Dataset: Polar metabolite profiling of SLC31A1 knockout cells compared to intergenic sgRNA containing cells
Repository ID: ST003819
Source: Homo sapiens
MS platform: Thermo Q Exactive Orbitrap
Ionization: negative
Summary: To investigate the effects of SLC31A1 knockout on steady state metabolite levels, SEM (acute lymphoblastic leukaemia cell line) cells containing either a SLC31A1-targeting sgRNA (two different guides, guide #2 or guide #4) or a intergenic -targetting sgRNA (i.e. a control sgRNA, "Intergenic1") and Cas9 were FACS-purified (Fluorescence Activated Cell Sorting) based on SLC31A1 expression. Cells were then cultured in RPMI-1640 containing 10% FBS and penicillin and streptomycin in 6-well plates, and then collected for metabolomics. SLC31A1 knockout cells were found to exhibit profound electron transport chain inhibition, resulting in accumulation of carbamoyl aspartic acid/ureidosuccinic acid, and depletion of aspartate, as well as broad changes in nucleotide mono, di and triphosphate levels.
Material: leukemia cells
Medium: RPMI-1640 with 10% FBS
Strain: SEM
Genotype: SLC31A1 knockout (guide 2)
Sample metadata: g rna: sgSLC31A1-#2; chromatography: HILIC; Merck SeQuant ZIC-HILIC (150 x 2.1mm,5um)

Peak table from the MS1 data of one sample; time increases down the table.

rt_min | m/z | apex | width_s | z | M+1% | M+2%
8.87 | 424.969 | 1.0e5 | 8 | - | - | -
8.89 | 308.067 | 1.3e6 | 20 | - | - | -
8.89 | 336.062 | 1.2e6 | 21 | - | - | -
8.89 | 179.020 | 1.1e6 | 16 | - | - | -
8.89 | 99.009 | 9.2e5 | 17 | - | - | -
8.89 | 171.006 | 8.9e5 | 12 | - | - | -
8.89 | 381.085 | 8.8e5 | 8 | 1 | 17 | -
8.89 | 256.096 | 4.2e5 | 9 | - | - | -
8.89 | 439.149 | 2.8e5 | 12 | - | - | -
8.89 | 154.003 | 1.6e5 | 15 | - | - | -
8.89 | 351.055 | 1.5e5 | 18 | - | - | -
8.89 | 222.999 | 1.2e5 | 12 | - | - | -
8.89 | 188.020 | 1.0e5 | 29 | - | - | -
8.89 | 353.089 | 1.0e5 | 8 | - | - | -
8.89 | 294.070 | 1.0e5 | 7 | - | - | -
8.89 | 226.048 | 9.4e4 | 8 | - | - | -
8.89 | 239.140 | 8.9e4 | 8 | - | - | -
8.89 | 153.946 | 8.7e4 | 15 | - | - | -
8.91 | 75.009 | 7.4e5 | 3 | - | - | -
8.91 | 411.095 | 6.8e5 | 9 | - | - | -
8.91 | 318.096 | 4.7e5 | 9 | - | - | -
8.91 | 329.073 | 4.1e5 | 9 | - | - | -
8.91 | 327.057 | 3.6e5 | 13 | - | - | -
8.91 | 142.014 | 1.8e5 | 22 | - | - | -
8.91 | 107.999 | 1.7e5 | 25 | - | - | -
8.91 | 292.072 | 1.6e5 | 14 | - | - | -
8.93 | 422.143 | 4.2e5 | 6 | - | - | -
8.93 | 345.068 | 4.0e5 | 18 | - | - | -
8.93 | 143.108 | 3.0e5 | 15 | - | - | -
8.93 | 665.122 | 2.3e5 | 14 | - | - | -
8.93 | 197.022 | 2.3e5 | 10 | - | - | -
8.93 | 171.139 | 1.8e5 | 30 | - | - | -
8.93 | 357.067 | 1.7e5 | 16 | - | - | -
8.93 | 335.079 | 1.5e5 | 8 | - | - | -
8.93 | 210.004 | 1.4e5 | 9 | - | - | -
8.93 | 291.053 | 1.4e5 | 6 | - | - | -
8.93 | 214.036 | 1.0e5 | 16 | - | - | -
8.95 | 196.025 | 1.0e6 | 13 | - | - | -
8.95 | 257.981 | 9.1e5 | 44 | - | - | -
8.95 | 164.980 | 2.8e5 | 14 | - | - | -
8.95 | 165.056 | 2.8e5 | 12 | - | - | -
8.95 | 177.041 | 1.8e5 | 9 | - | - | -
8.95 | 73.029 | 1.2e5 | 10 | - | - | -
8.97 | 164.983 | 1.2e6 | 12 | - | - | -
8.97 | 352.057 | 7.7e5 | 15 | - | - | -
8.97 | 165.030 | 6.6e5 | 12 | - | - | -
8.97 | 371.019 | 5.3e5 | 18 | 1 | 26 | -
8.97 | 332.091 | 4.7e5 | 12 | - | - | -
8.97 | 334.059 | 4.5e5 | 21 | - | - | -
8.97 | 80.965 | 4.4e5 | 155 | - | - | -
8.97 | 304.061 | 2.4e5 | 20 | - | - | -
8.97 | 123.902 | 1.7e5 | 52 | - | - | -
8.97 | 136.040 | 1.1e5 | 10 | - | - | -
8.99 | 664.119 | 9.5e5 | 12 | - | - | -
8.99 | 101.005 | 3.0e5 | 9 | - | - | -
8.99 | 417.051 | 2.1e5 | 15 | - | - | -
8.99 | 407.083 | 1.6e5 | 15 | - | - | -
8.99 | 101.003 | 1.5e5 | 8 | - | - | -
8.99 | 235.170 | 1.5e5 | 18 | - | - | -
8.99 | 114.056 | 1.4e5 | 31 | - | - | -
8.99 | 98.025 | 1.2e5 | 13 | - | - | -
8.99 | 116.983 | 1.2e5 | 30 | - | - | -
9.01 | 355.034 | 1.2e6 | 9 | 1 | 12 | -
9.01 | 451.022 | 1.0e6 | 9 | 1 | 22 | -
9.01 | 191.037 | 5.6e5 | 20 | - | - | -
9.01 | 368.088 | 5.3e5 | 10 | - | - | -
9.01 | 92.047 | 4.4e5 | 10 | - | - | -
9.01 | 84.770 | 4.2e5 | 12 | - | - | -
9.01 | 354.057 | 4.0e5 | 15 | - | - | -
9.01 | 396.024 | 3.9e5 | 16 | - | - | -
9.01 | 190.041 | 2.4e5 | 9 | - | - | -
9.01 | 275.092 | 2.3e5 | 18 | - | - | -
9.01 | 151.040 | 1.4e5 | 51 | - | - | -
9.01 | 84.521 | 1.2e5 | 5 | - | - | -
9.03 | 75.009 | 1.3e6 | 8 | - | - | -
9.03 | 88.040 | 7.4e5 | 12 | - | - | -
9.03 | 519.103 | 6.6e5 | 12 | - | - | -
9.03 | 85.029 | 5.5e5 | 16 | - | - | -
9.03 | 541.099 | 4.5e5 | 12 | - | - | -
9.03 | 255.992 | 4.1e5 | 12 | - | - | -
9.03 | 225.007 | 1.9e5 | 14 | - | - | -
9.05 | 334.076 | 1.3e6 | 39 | - | - | -
9.05 | 139.985 | 3.5e5 | 18 | - | - | -
9.05 | 369.045 | 3.1e5 | 15 | - | - | -
9.05 | 422.040 | 2.4e5 | 10 | - | - | -
9.05 | 166.999 | 2.1e5 | 17 | - | - | -
9.05 | 343.034 | 1.8e5 | 17 | - | - | -
9.05 | 283.264 | 1.8e5 | 21 | - | - | -
9.05 | 513.107 | 1.5e5 | 7 | - | - | -
9.05 | 541.082 | 1.5e5 | 20 | - | - | -
9.07 | 269.014 | 1.4e6 | 31 | - | - | -
9.07 | 187.022 | 5.6e5 | 17 | - | - | -
9.07 | 268.018 | 4.1e5 | 31 | - | - | -
9.07 | 165.063 | 3.7e5 | 8 | - | - | -
9.07 | 165.054 | 2.9e5 | 7 | - | - | -
9.07 | 249.025 | 2.3e5 | 18 | - | - | -
9.07 | 212.002 | 2.2e5 | 18 | - | - | -
9.07 | 371.030 | 2.1e5 | 12 | - | - | -
9.07 | 376.128 | 1.7e5 | 14 | - | - | -
9.07 | 258.985 | 1.6e5 | 42 | - | - | -
9.07 | 443.048 | 1.3e5 | 15 | - | - | -
9.07 | 361.056 | 1.2e5 | 10 | - | - | -
9.07 | 294.179 | 9.2e4 | 32 | - | - | -
9.07 | 333.019 | 9.0e4 | 9 | - | - | -
9.08 | 206.997 | 2.4e5 | 15 | - | - | -
9.08 | 72.993 | 1.8e5 | 14 | - | - | -
9.08 | 153.989 | 1.7e5 | 12 | - | - | -
9.08 | 259.977 | 1.6e5 | 9 | - | - | -
9.08 | 205.020 | 1.4e5 | 7 | - | - | -
9.08 | 416.947 | 8.8e4 | 42 | - | - | -
9.10 | 88.988 | 4.0e5 | 141 | - | - | -
9.10 | 394.938 | 1.9e5 | 80 | - | - | -
9.10 | 227.020 | 1.3e5 | 22 | - | - | -
9.10 | 349.039 | 9.9e4 | 9 | - | - | -
9.12 | 197.977 | 5.0e5 | 9 | - | - | -
9.12 | 193.035 | 3.1e5 | 15 | - | - | -
9.12 | 367.069 | 2.8e5 | 15 | - | - | -
9.12 | 373.099 | 9.0e4 | 8 | - | - | -
9.14 | 381.085 | 1.1e6 | 9 | 1 | 16 | -
9.14 | 265.056 | 9.1e5 | 16 | - | - | -
9.14 | 351.094 | 2.7e5 | 15 | - | - | -
9.14 | 439.090 | 2.4e5 | 16 | - | - | -
9.14 | 625.951 | 1.7e5 | 9 | - | - | -
9.14 | 335.079 | 1.4e5 | 31 | - | - | -
9.14 | 409.079 | 1.1e5 | 8 | - | - | -
9.14 | 100.986 | 9.5e4 | 9 | - | - | -
9.16 | 148.994 | 5.5e5 | 146 | - | - | -
9.16 | 333.046 | 3.7e5 | 13 | - | - | -
9.16 | 380.088 | 3.0e5 | 12 | - | - | -
9.16 | 337.095 | 2.3e5 | 9 | - | - | -
9.16 | 153.990 | 1.9e5 | 10 | - | - | -
9.16 | 394.986 | 1.9e5 | 41 | - | - | -
9.16 | 397.079 | 1.7e5 | 12 | - | - | -
9.16 | 221.030 | 1.7e5 | 13 | - | - | -
9.16 | 467.085 | 1.7e5 | 32 | - | - | -
9.16 | 163.061 | 1.7e5 | 9 | - | - | -
9.16 | 161.024 | 1.3e5 | 10 | - | - | -
9.16 | 377.053 | 1.2e5 | 10 | - | - | -
9.16 | 586.993 | 1.1e5 | 7 | - | - | -
9.18 | 279.036 | 2.6e5 | 15 | - | - | -
9.18 | 197.910 | 1.9e5 | 7 | - | - | -
9.18 | 379.069 | 1.0e5 | 14 | - | - | -
9.18 | 395.063 | 9.6e4 | 7 | - | - | -
9.20 | 346.056 | 8.9e5 | 10 | 1 | 27 | -
9.20 | 335.062 | 7.2e5 | 16 | - | - | -
9.20 | 313.056 | 2.4e5 | 20 | - | - | -
9.20 | 348.988 | 9.1e4 | 20 | - | - | -
9.20 | 138.002 | 8.9e4 | 13 | - | - | -
9.20 | 117.008 | 8.6e4 | 6 | - | - | -
9.22 | 306.051 | 3.9e5 | 31 | - | - | -
9.22 | 168.043 | 3.7e5 | 13 | - | - | -
9.22 | 365.002 | 1.7e5 | 24 | - | - | -
9.22 | 127.040 | 1.4e5 | 36 | - | - | -
9.22 | 223.025 | 1.2e5 | 15 | - | - | -
9.22 | 291.036 | 1.1e5 | 16 | - | - | -
9.22 | 416.983 | 9.4e4 | 34 | - | - | -
9.24 | 321.081 | 3.7e5 | 13 | - | - | -
9.24 | 424.969 | 2.5e5 | 18 | - | - | -
9.24 | 358.024 | 1.9e5 | 16 | - | - | -
9.24 | 143.071 | 9.7e4 | 45 | - | - | -
9.26 | 71.014 | 1.3e6 | 17 | - | - | -
9.26 | 343.067 | 2.2e5 | 21 | - | - | -
9.26 | 395.083 | 2.0e5 | 14 | - | - | -
9.26 | 425.094 | 1.8e5 | 8 | - | - | -
9.26 | 241.035 | 1.6e5 | 20 | - | - | -
9.26 | 451.073 | 1.4e5 | 9 | - | - | -
9.26 | 339.006 | 8.8e4 | 20 | - | - | -
9.28 | 259.046 | 1.4e6 | 13 | 1 | 14 | -
9.28 | 166.054 | 6.3e5 | 172 | - | - | -
9.28 | 325.058 | 5.8e5 | 22 | - | - | -
9.28 | 223.046 | 3.1e5 | 22 | - | - | -
9.28 | 333.091 | 1.5e5 | 9 | - | - | -
9.28 | 405.067 | 9.3e4 | 15 | - | - | -
9.30 | 662.104 | 1.4e6 | 12 | 1 | 25 | -
9.30 | 346.992 | 1.3e6 | 16 | 1 | 12 | -
9.30 | 197.977 | 6.0e5 | 18 | - | - | -
9.30 | 313.113 | 3.3e5 | 7 | - | - | -
9.30 | 108.003 | 3.2e5 | 10 | - | - | -
9.30 | 345.995 | 2.9e5 | 20 | - | - | -
9.30 | 433.079 | 2.4e5 | 13 | - | - | -
9.30 | 389.073 | 1.6e5 | 37 | - | - | -
9.30 | 171.041 | 1.3e5 | 10 | - | - | -
9.32 | 127.051 | 1.3e6 | 9 | 1 | 5 | 11
9.32 | 540.053 | 6.6e5 | 12 | 1 | 27 | -
9.32 | 308.051 | 1.9e5 | 28 | - | - | -
9.32 | 181.992 | 1.3e5 | 54 | - | - | -
9.32 | 335.095 | 1.0e5 | 14 | - | - | -
9.32 | 125.036 | 9.3e4 | 8 | - | - | -
9.32 | 109.041 | 9.3e4 | 17 | - | - | -
9.32 | 264.072 | 9.0e4 | 10 | - | - | -
9.32 | 146.059 | 8.9e4 | 10 | - | - | -
9.32 | 319.027 | 8.8e4 | 10 | - | - | -
9.33 | 261.061 | 1.0e6 | 13 | 1 | 12 | -
9.33 | 165.019 | 6.6e5 | 17 | - | - | -
9.33 | 153.019 | 3.4e5 | 17 | - | - | -
9.33 | 197.912 | 2.9e5 | 27 | - | - | -
9.33 | 294.055 | 2.4e5 | 21 | - | - | -
9.33 | 125.006 | 2.2e5 | 17 | - | - | -
9.33 | 787.121 | 9.9e4 | 7 | - | - | -
9.35 | 218.067 | 1.5e6 | 10 | 1 | 9 | -
9.35 | 76.970 | 1.3e6 | 40 | - | - | -
9.35 | 349.078 | 9.3e5 | 16 | 1 | 17 | -
9.35 | 119.035 | 6.1e5 | 25 | - | - | -
9.35 | 121.029 | 5.3e5 | 95 | - | - | -
9.35 | 292.058 | 3.1e5 | 8 | - | - | -
9.35 | 123.009 | 2.6e5 | 14 | - | - | -
9.35 | 153.990 | 2.6e5 | 30 | - | - | -
9.35 | 312.037 | 1.4e5 | 14 | - | - | -
9.35 | 363.038 | 1.4e5 | 16 | - | - | -
9.35 | 397.025 | 1.3e5 | 17 | - | - | -
9.35 | 277.037 | 1.3e5 | 25 | - | - | -
9.35 | 165.049 | 1.2e5 | 12 | - | - | -
9.35 | 126.020 | 1.1e5 | 91 | - | - | -
9.35 | 121.041 | 1.1e5 | 15 | - | - | -
9.35 | 423.078 | 1.0e5 | 16 | - | - | -
9.35 | 603.083 | 9.6e4 | 7 | - | - | -
9.35 | 124.994 | 8.5e4 | 37 | - | - | -
9.37 | 95.980 | 6.8e5 | 168 | - | - | -
9.37 | 130.999 | 3.9e5 | 23 | - | - | -
9.37 | 219.051 | 3.8e5 | 13 | - | - | -
9.37 | 171.030 | 3.5e5 | 18 | - | - | -
9.37 | 189.040 | 3.3e5 | 13 | - | - | -
9.37 | 478.069 | 1.7e5 | 16 | - | - | -
9.37 | 173.045 | 1.2e5 | 16 | - | - | -
9.37 | 143.035 | 1.0e5 | 17 | - | - | -
9.37 | 153.946 | 1.0e5 | 28 | - | - | -
9.37 | 124.002 | 8.7e4 | 5 | - | - | -
9.39 | 289.056 | 8.4e5 | 13 | - | - | -
9.39 | 456.086 | 7.4e5 | 14 | 1 | 15 | -
9.39 | 96.977 | 4.5e5 | 84 | - | - | -
9.39 | 198.060 | 3.3e5 | 17 | - | - | -
9.39 | 319.067 | 3.1e5 | 25 | - | - | -
9.39 | 157.014 | 2.9e5 | 21 | - | - | -
9.39 | 345.083 | 2.7e5 | 12 | - | - | -
9.39 | 341.052 | 2.0e5 | 14 | - | - | -
9.39 | 214.049 | 1.7e5 | 10 | - | - | -
9.39 | 475.002 | 1.7e5 | 15 | - | - | -
9.39 | 375.950 | 1.4e5 | 15 | - | - | -
9.39 | 281.030 | 1.1e5 | 23 | - | - | -
9.39 | 286.978 | 9.7e4 | 7 | - | - | -
9.39 | 198.016 | 8.7e4 | 13 | - | - | -
9.41 | 271.004 | 7.6e5 | 12 | - | - | -
9.41 | 211.025 | 2.1e5 | 30 | - | - | -
9.41 | 184.025 | 1.5e5 | 24 | - | - | -
9.41 | 297.973 | 1.4e5 | 13 | - | - | -
9.41 | 459.090 | 1.1e5 | 10 | - | - | -
9.41 | 79.957 | 1.0e5 | 9 | - | - | -
9.41 | 173.957 | 1.0e5 | 24 | - | - | -
9.43 | 215.020 | 5.3e5 | 22 | - | - | -
9.43 | 125.007 | 2.5e5 | 16 | - | - | -
9.43 | 154.003 | 1.9e5 | 28 | - | - | -
9.43 | 400.034 | 1.0e5 | 14 | - | - | -
9.43 | 77.969 | 9.0e4 | 38 | - | - | -
9.45 | 164.028 | 3.9e5 | 15 | - | - | -
9.45 | 207.051 | 2.7e5 | 13 | - | - | -
9.45 | 266.998 | 1.4e5 | 13 | - | - | -
9.45 | 309.083 | 1.4e5 | 16 | - | - | -
9.45 | 73.029 | 1.3e5 | 19 | - | - | -
9.45 | 327.057 | 1.1e5 | 9 | - | - | -
9.45 | 124.012 | 1.1e5 | 7 | - | - | -
9.45 | 325.067 | 1.0e5 | 17 | - | - | -
9.45 | 290.060 | 1.0e5 | 12 | - | - | -
9.47 | 253.056 | 5.5e5 | 12 | - | - | -
9.47 | 113.036 | 3.1e5 | 10 | - | - | -
9.47 | 278.043 | 1.6e5 | 7 | - | - | -
9.47 | 355.052 | 1.2e5 | 10 | - | - | -
9.47 | 273.061 | 1.1e5 | 28 | - | - | -
9.47 | 153.987 | 9.4e4 | 14 | - | - | -
9.49 | 379.088 | 6.5e5 | 30 | - | - | -
9.49 | 314.965 | 3.3e5 | 34 | - | - | -
9.49 | 322.057 | 2.6e5 | 19 | - | - | -
9.49 | 72.993 | 2.0e5 | 38 | - | - | -
9.49 | 401.946 | 1.1e5 | 9 | - | - | -
9.49 | 497.095 | 1.1e5 | 13 | - | - | -
9.49 | 222.043 | 9.1e4 | 13 | - | - | -
9.51 | 108.004 | 3.7e5 | 8 | - | - | -
9.51 | 505.012 | 3.5e5 | 13 | 1 | 21 | -
9.51 | 427.036 | 3.4e5 | 13 | - | - | -
9.51 | 293.032 | 1.7e5 | 19 | - | - | -
9.51 | 153.946 | 1.2e5 | 31 | - | - | -
9.51 | 138.002 | 9.9e4 | 24 | - | - | -
9.51 | 504.016 | 9.9e4 | 9 | - | - | -
9.51 | 143.035 | 8.8e4 | 21 | - | - | -
9.53 | 114.020 | 3.3e5 | 13 | - | - | -
9.53 | 231.062 | 3.0e5 | 13 | - | - | -
9.53 | 198.062 | 3.0e5 | 12 | - | - | -
9.53 | 200.056 | 1.9e5 | 17 | - | - | -
9.53 | 214.985 | 1.8e5 | 44 | - | - | -
9.53 | 465.069 | 1.1e5 | 16 | - | - | -
9.53 | 145.051 | 1.1e5 | 46 | - | - | -
9.53 | 153.028 | 1.0e5 | 12 | - | - | -
9.53 | 426.039 | 1.0e5 | 12 | - | - | -
9.53 | 235.991 | 9.7e4 | 28 | - | - | -
9.55 | 161.046 | 1.3e6 | 10 | - | - | -
9.55 | 187.025 | 9.8e5 | 10 | 1 | 11 | -
9.55 | 261.073 | 9.0e5 | 10 | 1 | 10 | -
9.55 | 186.005 | 5.0e5 | 10 | - | - | -
9.55 | 193.035 | 4.8e5 | 14 | - | - | -
9.55 | 236.988 | 3.7e5 | 25 | - | - | -
9.55 | 213.040 | 3.4e5 | 12 | - | - | -
9.55 | 169.014 | 3.2e5 | 38 | - | - | -
9.55 | 144.067 | 1.9e5 | 10 | - | - | -
9.55 | 139.004 | 1.7e5 | 16 | - | - | -
9.55 | 275.021 | 1.2e5 | 22 | - | - | -
9.55 | 682.132 | 1.0e5 | 13 | - | - | -
9.57 | 108.003 | 4.0e5 | 5 | - | - | -
9.57 | 258.921 | 2.3e5 | 20 | - | - | -
9.57 | 307.031 | 1.7e5 | 13 | - | - | -
9.57 | 170.046 | 1.6e5 | 9 | - | - | -
9.57 | 136.040 | 1.3e5 | 96 | - | - | -
9.57 | 198.005 | 1.1e5 | 25 | - | - | -
9.57 | 373.078 | 1.1e5 | 19 | - | - | -
9.57 | 139.023 | 1.0e5 | 75 | - | - | -
9.57 | 198.066 | 9.3e4 | 19 | - | - | -
9.57 | 291.008 | 8.6e4 | 8 | - | - | -
9.57 | 197.958 | 8.5e4 | 36 | - | - | -
9.59 | 371.062 | 5.5e5 | 15 | 1 | 17 | -
9.59 | 197.913 | 3.3e5 | 20 | - | - | -
9.59 | 226.036 | 2.9e5 | 14 | - | - | -
9.59 | 232.925 | 1.7e5 | 27 | - | - | -
9.59 | 243.062 | 1.6e5 | 13 | - | - | -
9.59 | 208.935 | 1.4e5 | 32 | - | - | -
9.59 | 366.987 | 1.3e5 | 19 | - | - | -
9.59 | 239.140 | 1.2e5 | 80 | - | - | -
9.59 | 178.036 | 9.6e4 | 19 | - | - | -
9.59 | 154.050 | 8.7e4 | 36 | - | - | -
9.61 | 197.978 | 7.7e5 | 32 | - | - | -
9.61 | 229.035 | 5.7e5 | 27 | - | - | -
9.61 | 127.999 | 2.9e5 | 52 | - | - | -
9.61 | 387.057 | 2.2e5 | 21 | - | - | -
9.61 | 194.906 | 1.9e5 | 19 | - | - | -
9.61 | 301.057 | 1.6e5 | 16 | - | - | -
9.61 | 170.997 | 1.6e5 | 30 | - | - | -
9.61 | 297.025 | 8.9e4 | 25 | - | - | -
9.61 | 242.030 | 8.5e4 | 8 | - | - | -
9.62 | 251.041 | 5.3e5 | 22 | - | - | -
9.62 | 154.947 | 4.8e5 | 27 | - | - | -
9.62 | 219.968 | 1.8e5 | 14 | - | - | -
9.62 | 151.025 | 1.7e5 | 28 | - | - | -
9.62 | 229.047 | 1.4e5 | 12 | - | - | -
9.62 | 171.103 | 1.4e5 | 14 | - | - | -
9.62 | 291.072 | 1.3e5 | 14 | - | - | -
9.62 | 313.969 | 1.1e5 | 31 | - | - | -
9.62 | 401.073 | 8.8e4 | 44 | - | - | -
9.62 | 180.030 | 8.7e4 | 13 | - | - | -
9.64 | 172.958 | 8.5e5 | 28 | - | - | -
9.64 | 151.994 | 5.7e5 | 44 | - | - | -
9.64 | 175.025 | 2.5e5 | 12 | - | - | -
9.64 | 198.040 | 2.0e5 | 22 | - | - | -
9.64 | 332.976 | 1.9e5 | 25 | - | - | -
9.64 | 442.962 | 1.4e5 | 12 | - | - | -
9.64 | 311.041 | 1.0e5 | 73 | - | - | -
9.64 | 142.015 | 9.1e4 | 22 | - | - | -
9.66 | 197.999 | 3.0e5 | 109 | - | - | -
9.66 | 375.057 | 1.8e5 | 22 | - | - | -
9.66 | 336.899 | 1.3e5 | 15 | - | - | -
9.66 | 285.025 | 1.0e5 | 6 | - | - | -
9.66 | 333.019 | 9.6e4 | 35 | - | - | -
9.68 | 146.046 | 1.3e6 | 3 | - | - | -
9.68 | 458.902 | 1.0e6 | 164 | - | - | -
9.68 | 198.060 | 3.6e5 | 17 | - | - | -
9.68 | 134.047 | 3.0e5 | 13 | - | - | -
9.68 | 563.986 | 2.7e5 | 17 | - | - | -
9.68 | 185.009 | 1.9e5 | 29 | - | - | -
9.68 | 309.046 | 1.6e5 | 52 | - | - | -
9.68 | 390.981 | 1.6e5 | 15 | - | - | -
9.68 | 154.047 | 1.5e5 | 20 | - | - | -
9.68 | 444.965 | 1.4e5 | 7 | - | - | -
9.68 | 460.960 | 1.2e5 | 6 | - | - | -
9.68 | 403.942 | 9.4e4 | 8 | - | - | -
9.68 | 321.001 | 9.1e4 | 20 | - | - | -
9.68 | 279.061 | 8.9e4 | 19 | - | - | -
9.70 | 87.009 | 9.5e5 | 14 | - | - | -
9.70 | 197.978 | 8.7e5 | 55 | - | - | -
9.70 | 153.990 | 2.5e5 | 25 | - | - | -
9.70 | 229.959 | 2.0e5 | 49 | - | - | -
9.70 | 625.951 | 1.5e5 | 13 | - | - | -
9.70 | 535.026 | 1.1e5 | 29 | - | - | -
9.70 | 185.969 | 9.8e4 | 45 | - | - | -
9.72 | 257.030 | 5.7e5 | 17 | 1 | 14 | -
9.72 | 185.987 | 3.3e5 | 16 | - | - | -
9.72 | 177.040 | 2.6e5 | 14 | - | - | -
9.72 | 309.019 | 1.9e5 | 12 | - | - | -
9.72 | 200.998 | 9.0e4 | 68 | - | - | -
9.74 | 219.051 | 1.1e6 | 10 | 1 | 10 | -
9.74 | 74.025 | 4.9e5 | 12 | - | - | -
9.74 | 273.025 | 4.8e5 | 30 | - | - | -
9.74 | 108.004 | 4.7e5 | 10 | - | - | -
9.74 | 351.094 | 4.5e5 | 10 | - | - | -
9.74 | 233.030 | 2.4e5 | 31 | - | - | -
9.74 | 154.003 | 2.2e5 | 65 | - | - | -
9.74 | 405.068 | 1.4e5 | 33 | - | - | -
9.74 | 197.958 | 1.3e5 | 17 | - | - | -
9.74 | 137.036 | 1.0e5 | 28 | - | - | -
9.74 | 337.078 | 1.0e5 | 32 | - | - | -
9.74 | 461.903 | 1.0e5 | 100 | - | - | -
9.74 | 392.943 | 9.3e4 | 25 | - | - | -
9.76 | 96.969 | 1.4e6 | 5 | - | - | -
9.76 | 337.058 | 7.5e5 | 9 | - | - | -
9.76 | 104.035 | 4.6e5 | 13 | - | - | -
